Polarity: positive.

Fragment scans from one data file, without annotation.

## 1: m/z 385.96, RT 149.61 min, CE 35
MZ=252.07 intensity=149 / MZ=297.94 intensity=245 / MZ=310.24 intensity=189 / MZ=313.99 intensity=184 / MZ=315.09 intensity=150 / MZ=325.17 intensity=180 / MZ=326.13 intensity=152 / MZ=327.07 intensity=219 / MZ=329.15 intensity=344 / MZ=342.17 intensity=187 / MZ=362.63 intensity=206 / MZ=367.28 intensity=402 / MZ=368.15 intensity=420 / MZ=385.83 intensity=999

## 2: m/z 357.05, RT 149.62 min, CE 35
MZ=269.03 intensity=224 / MZ=271.10 intensity=79 / MZ=284.86 intensity=217 / MZ=285.90 intensity=172 / MZ=286.98 intensity=820 / MZ=297.09 intensity=125 / MZ=313.06 intensity=83 / MZ=315.98 intensity=217 / MZ=333.75 intensity=198 / MZ=339.06 intensity=360 / MZ=341.16 intensity=83 / MZ=346.83 intensity=82 / MZ=347.98 intensity=80 / MZ=356.83 intensity=999

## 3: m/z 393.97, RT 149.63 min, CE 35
MZ=281.08 intensity=344 / MZ=319.79 intensity=418 / MZ=321.24 intensity=351 / MZ=322.07 intensity=247 / MZ=333.97 intensity=388 / MZ=337.15 intensity=565 / MZ=349.98 intensity=352 / MZ=350.88 intensity=426 / MZ=352.01 intensity=267 / MZ=366.00 intensity=266 / MZ=367.90 intensity=378 / MZ=375.34 intensity=368 / MZ=376.10 intensity=533 / MZ=393.82 intensity=999

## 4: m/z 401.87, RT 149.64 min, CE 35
MZ=272.86 intensity=265 / MZ=285.80 intensity=411 / MZ=313.26 intensity=230 / MZ=329.94 intensity=430 / MZ=341.05 intensity=494 / MZ=342.01 intensity=396 / MZ=360.21 intensity=720 / MZ=361.12 intensity=256 / MZ=377.70 intensity=309 / MZ=378.69 intensity=999 / MZ=383.12 intensity=569 / MZ=384.06 intensity=826 / MZ=386.07 intensity=234 / MZ=401.87 intensity=582

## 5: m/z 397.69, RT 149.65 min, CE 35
MZ=279.08 intensity=223 / MZ=310.26 intensity=411 / MZ=319.03 intensity=194 / MZ=321.04 intensity=658 / MZ=322.88 intensity=270 / MZ=339.30 intensity=187 / MZ=340.78 intensity=514 / MZ=356.06 intensity=999 / MZ=373.52 intensity=533 / MZ=374.35 intensity=149 / MZ=378.89 intensity=316 / MZ=379.99 intensity=231 / MZ=383.03 intensity=290 / MZ=397.77 intensity=164

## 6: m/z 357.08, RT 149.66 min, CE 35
MZ=269.12 intensity=204 / MZ=282.95 intensity=82 / MZ=284.88 intensity=240 / MZ=285.93 intensity=197 / MZ=287.03 intensity=827 / MZ=297.02 intensity=178 / MZ=312.73 intensity=123 / MZ=314.57 intensity=117 / MZ=315.82 intensity=235 / MZ=328.77 intensity=110 / MZ=332.81 intensity=101 / MZ=333.84 intensity=382 / MZ=338.93 intensity=471 / MZ=356.84 intensity=999

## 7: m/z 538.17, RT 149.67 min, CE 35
MZ=221.12 intensity=31 / MZ=281.09 intensity=333 / MZ=281.99 intensity=300 / MZ=283.09 intensity=179 / MZ=298.32 intensity=142 / MZ=298.95 intensity=420 / MZ=299.76 intensity=336 / MZ=300.82 intensity=254 / MZ=359.62 intensity=20 / MZ=415.17 intensity=38 / MZ=416.09 intensity=67 / MZ=417.05 intensity=55 / MZ=519.89 intensity=999 / MZ=521.00 intensity=633

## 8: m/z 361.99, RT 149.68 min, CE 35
MZ=287.82 intensity=660 / MZ=290.05 intensity=379 / MZ=302.00 intensity=485 / MZ=305.59 intensity=244 / MZ=317.06 intensity=373 / MZ=317.94 intensity=999 / MZ=318.78 intensity=473 / MZ=319.87 intensity=407 / MZ=320.96 intensity=528 / MZ=333.88 intensity=293 / MZ=338.75 intensity=345 / MZ=343.25 intensity=391 / MZ=343.97 intensity=776 / MZ=361.92 intensity=600

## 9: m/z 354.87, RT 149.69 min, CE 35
MZ=264.12 intensity=42 / MZ=265.04 intensity=34 / MZ=267.11 intensity=266 / MZ=268.89 intensity=77 / MZ=282.91 intensity=36 / MZ=284.92 intensity=999 / MZ=310.81 intensity=111 / MZ=326.76 intensity=53 / MZ=328.47 intensity=71 / MZ=331.90 intensity=77 / MZ=337.06 intensity=118 / MZ=338.98 intensity=42 / MZ=344.55 intensity=118 / MZ=354.80 intensity=230

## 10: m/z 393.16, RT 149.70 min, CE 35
MZ=148.86 intensity=990 / MZ=149.89 intensity=614 / MZ=166.98 intensity=252 / MZ=262.94 intensity=246 / MZ=279.84 intensity=569 / MZ=302.97 intensity=305 / MZ=320.59 intensity=310 / MZ=331.07 intensity=196 / MZ=337.01 intensity=488 / MZ=348.93 intensity=202 / MZ=351.97 intensity=290 / MZ=369.67 intensity=357 / MZ=374.95 intensity=553 / MZ=392.86 intensity=999

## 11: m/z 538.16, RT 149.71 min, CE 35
MZ=221.11 intensity=36 / MZ=238.62 intensity=25 / MZ=281.04 intensity=289 / MZ=282.09 intensity=272 / MZ=283.03 intensity=164 / MZ=298.22 intensity=87 / MZ=298.84 intensity=371 / MZ=299.84 intensity=358 / MZ=300.78 intensity=220 / MZ=359.80 intensity=23 / MZ=416.14 intensity=64 / MZ=417.15 intensity=39 / MZ=519.96 intensity=999 / MZ=520.93 intensity=508

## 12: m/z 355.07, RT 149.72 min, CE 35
MZ=264.87 intensity=26 / MZ=267.03 intensity=286 / MZ=268.99 intensity=71 / MZ=282.46 intensity=26 / MZ=284.91 intensity=999 / MZ=310.86 intensity=95 / MZ=313.97 intensity=44 / MZ=326.72 intensity=33 / MZ=328.66 intensity=34 / MZ=331.90 intensity=114 / MZ=336.82 intensity=102 / MZ=339.01 intensity=60 / MZ=344.71 intensity=73 / MZ=354.73 intensity=219

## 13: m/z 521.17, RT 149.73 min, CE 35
MZ=281.06 intensity=256 / MZ=282.04 intensity=176 / MZ=283.03 intensity=335 / MZ=296.76 intensity=26 / MZ=298.09 intensity=140 / MZ=298.82 intensity=534 / MZ=299.81 intensity=360 / MZ=300.79 intensity=578 / MZ=329.09 intensity=28 / MZ=360.55 intensity=45 / MZ=417.03 intensity=90 / MZ=502.69 intensity=91 / MZ=504.02 intensity=319 / MZ=505.00 intensity=999

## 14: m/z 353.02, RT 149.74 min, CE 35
MZ=275.00 intensity=190 / MZ=281.01 intensity=181 / MZ=282.11 intensity=999 / MZ=283.18 intensity=194 / MZ=308.98 intensity=280 / MZ=311.00 intensity=190 / MZ=312.00 intensity=324 / MZ=324.74 intensity=195 / MZ=326.73 intensity=158 / MZ=329.80 intensity=882 / MZ=334.47 intensity=285 / MZ=335.08 intensity=635 / MZ=347.50 intensity=209 / MZ=352.78 intensity=599

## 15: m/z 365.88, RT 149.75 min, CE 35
MZ=249.17 intensity=287 / MZ=276.07 intensity=351 / MZ=291.20 intensity=300 / MZ=292.09 intensity=336 / MZ=293.96 intensity=328 / MZ=305.31 intensity=280 / MZ=321.10 intensity=475 / MZ=321.90 intensity=474 / MZ=323.14 intensity=293 / MZ=324.15 intensity=469 / MZ=342.81 intensity=310 / MZ=347.23 intensity=526 / MZ=348.05 intensity=965 / MZ=365.69 intensity=999

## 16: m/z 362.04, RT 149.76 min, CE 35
MZ=245.87 intensity=221 / MZ=288.04 intensity=328 / MZ=289.04 intensity=277 / MZ=290.86 intensity=215 / MZ=304.08 intensity=315 / MZ=317.75 intensity=906 / MZ=318.89 intensity=489 / MZ=320.88 intensity=323 / MZ=335.90 intensity=300 / MZ=336.89 intensity=241 / MZ=338.73 intensity=299 / MZ=344.00 intensity=605 / MZ=352.67 intensity=211 / MZ=361.92 intensity=999

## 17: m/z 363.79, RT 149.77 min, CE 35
MZ=246.94 intensity=419 / MZ=278.87 intensity=327 / MZ=290.01 intensity=390 / MZ=305.88 intensity=538 / MZ=306.74 intensity=281 / MZ=318.17 intensity=341 / MZ=319.24 intensity=999 / MZ=319.93 intensity=727 / MZ=320.88 intensity=351 / MZ=321.91 intensity=361 / MZ=337.88 intensity=447 / MZ=345.09 intensity=689 / MZ=346.08 intensity=658 / MZ=363.99 intensity=969

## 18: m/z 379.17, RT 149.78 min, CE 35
MZ=249.04 intensity=112 / MZ=266.87 intensity=245 / MZ=288.93 intensity=140 / MZ=305.10 intensity=112 / MZ=307.78 intensity=128 / MZ=319.07 intensity=126 / MZ=322.87 intensity=999 / MZ=334.97 intensity=263 / MZ=336.09 intensity=228 / MZ=337.95 intensity=300 / MZ=350.57 intensity=146 / MZ=355.82 intensity=160 / MZ=361.09 intensity=218 / MZ=378.84 intensity=478

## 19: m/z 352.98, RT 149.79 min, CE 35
MZ=275.09 intensity=90 / MZ=280.53 intensity=126 / MZ=282.22 intensity=999 / MZ=283.08 intensity=130 / MZ=308.91 intensity=147 / MZ=310.34 intensity=138 / MZ=311.28 intensity=206 / MZ=312.07 intensity=163 / MZ=326.77 intensity=117 / MZ=329.13 intensity=152 / MZ=329.87 intensity=409 / MZ=334.18 intensity=197 / MZ=335.16 intensity=322 / MZ=352.72 intensity=478

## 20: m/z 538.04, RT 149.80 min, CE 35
MZ=220.89 intensity=23 / MZ=281.03 intensity=294 / MZ=282.14 intensity=303 / MZ=283.07 intensity=108 / MZ=298.76 intensity=461 / MZ=299.80 intensity=385 / MZ=300.86 intensity=172 / MZ=358.71 intensity=21 / MZ=415.21 intensity=23 / MZ=416.19 intensity=69 / MZ=417.15 intensity=35 / MZ=519.92 intensity=999 / MZ=521.12 intensity=432

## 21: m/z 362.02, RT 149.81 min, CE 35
MZ=288.12 intensity=275 / MZ=288.87 intensity=230 / MZ=289.96 intensity=231 / MZ=302.03 intensity=222 / MZ=303.96 intensity=235 / MZ=317.12 intensity=211 / MZ=317.90 intensity=999 / MZ=318.97 intensity=419 / MZ=320.17 intensity=222 / MZ=320.88 intensity=221 / MZ=334.11 intensity=233 / MZ=335.83 intensity=255 / MZ=343.90 intensity=680 / MZ=361.85 intensity=866

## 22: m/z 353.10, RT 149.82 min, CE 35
MZ=277.09 intensity=143 / MZ=278.73 intensity=152 / MZ=280.88 intensity=128 / MZ=282.20 intensity=999 / MZ=283.08 intensity=289 / MZ=294.81 intensity=119 / MZ=308.89 intensity=368 / MZ=309.93 intensity=278 / MZ=311.01 intensity=216 / MZ=311.99 intensity=274 / MZ=324.52 intensity=131 / MZ=329.92 intensity=610 / MZ=334.96 intensity=716 / MZ=352.89 intensity=811

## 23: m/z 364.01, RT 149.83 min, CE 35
MZ=246.83 intensity=302 / MZ=287.03 intensity=229 / MZ=289.94 intensity=345 / MZ=306.14 intensity=394 / MZ=319.07 intensity=442 / MZ=319.91 intensity=999 / MZ=320.83 intensity=502 / MZ=323.07 intensity=277 / MZ=335.92 intensity=247 / MZ=337.75 intensity=267 / MZ=340.74 intensity=429 / MZ=345.17 intensity=301 / MZ=345.94 intensity=602 / MZ=363.86 intensity=825

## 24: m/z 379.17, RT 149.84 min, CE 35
MZ=248.87 intensity=108 / MZ=261.03 intensity=67 / MZ=266.95 intensity=172 / MZ=291.66 intensity=68 / MZ=305.11 intensity=78 / MZ=307.88 intensity=73 / MZ=319.27 intensity=129 / MZ=323.08 intensity=999 / MZ=335.07 intensity=123 / MZ=338.09 intensity=170 / MZ=350.81 intensity=68 / MZ=355.68 intensity=162 / MZ=361.02 intensity=269 / MZ=378.84 intensity=380

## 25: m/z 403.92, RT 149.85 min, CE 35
MZ=247.76 intensity=305 / MZ=270.04 intensity=249 / MZ=314.88 intensity=421 / MZ=330.03 intensity=346 / MZ=331.16 intensity=271 / MZ=332.05 intensity=282 / MZ=358.19 intensity=222 / MZ=361.98 intensity=477 / MZ=362.81 intensity=290 / MZ=379.69 intensity=345 / MZ=380.78 intensity=379 / MZ=385.11 intensity=385 / MZ=385.96 intensity=999 / MZ=403.77 intensity=693

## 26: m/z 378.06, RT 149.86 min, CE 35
MZ=247.99 intensity=253 / MZ=253.97 intensity=127 / MZ=265.85 intensity=280 / MZ=287.98 intensity=149 / MZ=289.94 intensity=113 / MZ=317.93 intensity=227 / MZ=322.11 intensity=999 / MZ=333.25 intensity=150 / MZ=333.95 intensity=347 / MZ=337.02 intensity=131 / MZ=349.71 intensity=103 / MZ=354.65 intensity=157 / MZ=360.07 intensity=588 / MZ=377.74 intensity=231

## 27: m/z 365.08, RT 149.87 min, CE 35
MZ=213.05 intensity=294 / MZ=274.81 intensity=319 / MZ=276.88 intensity=369 / MZ=290.87 intensity=320 / MZ=305.19 intensity=303 / MZ=306.12 intensity=273 / MZ=320.14 intensity=579 / MZ=321.04 intensity=550 / MZ=321.72 intensity=474 / MZ=323.99 intensity=999 / MZ=336.89 intensity=389 / MZ=341.64 intensity=635 / MZ=347.08 intensity=980 / MZ=364.83 intensity=758

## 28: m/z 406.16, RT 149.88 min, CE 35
MZ=290.00 intensity=320 / MZ=315.82 intensity=985 / MZ=316.99 intensity=589 / MZ=334.07 intensity=518 / MZ=346.10 intensity=477 / MZ=348.15 intensity=285 / MZ=362.02 intensity=297 / MZ=362.82 intensity=287 / MZ=363.84 intensity=673 / MZ=364.92 intensity=458 / MZ=382.67 intensity=698 / MZ=387.46 intensity=593 / MZ=388.22 intensity=495 / MZ=405.94 intensity=999

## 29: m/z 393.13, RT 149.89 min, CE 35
MZ=148.88 intensity=999 / MZ=149.90 intensity=368 / MZ=278.75 intensity=291 / MZ=280.06 intensity=438 / MZ=302.93 intensity=326 / MZ=320.19 intensity=360 / MZ=337.11 intensity=263 / MZ=348.90 intensity=571 / MZ=349.98 intensity=367 / MZ=351.85 intensity=484 / MZ=366.86 intensity=431 / MZ=367.87 intensity=290 / MZ=369.79 intensity=282 / MZ=375.03 intensity=781

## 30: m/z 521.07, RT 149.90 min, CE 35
MZ=281.21 intensity=571 / MZ=282.04 intensity=366 / MZ=283.10 intensity=188 / MZ=298.24 intensity=133 / MZ=298.85 intensity=852 / MZ=299.84 intensity=833 / MZ=300.84 intensity=308 / MZ=416.09 intensity=50 / MZ=417.07 intensity=51 / MZ=460.76 intensity=37 / MZ=503.40 intensity=320 / MZ=504.01 intensity=999 / MZ=505.10 intensity=603 / MZ=520.76 intensity=38
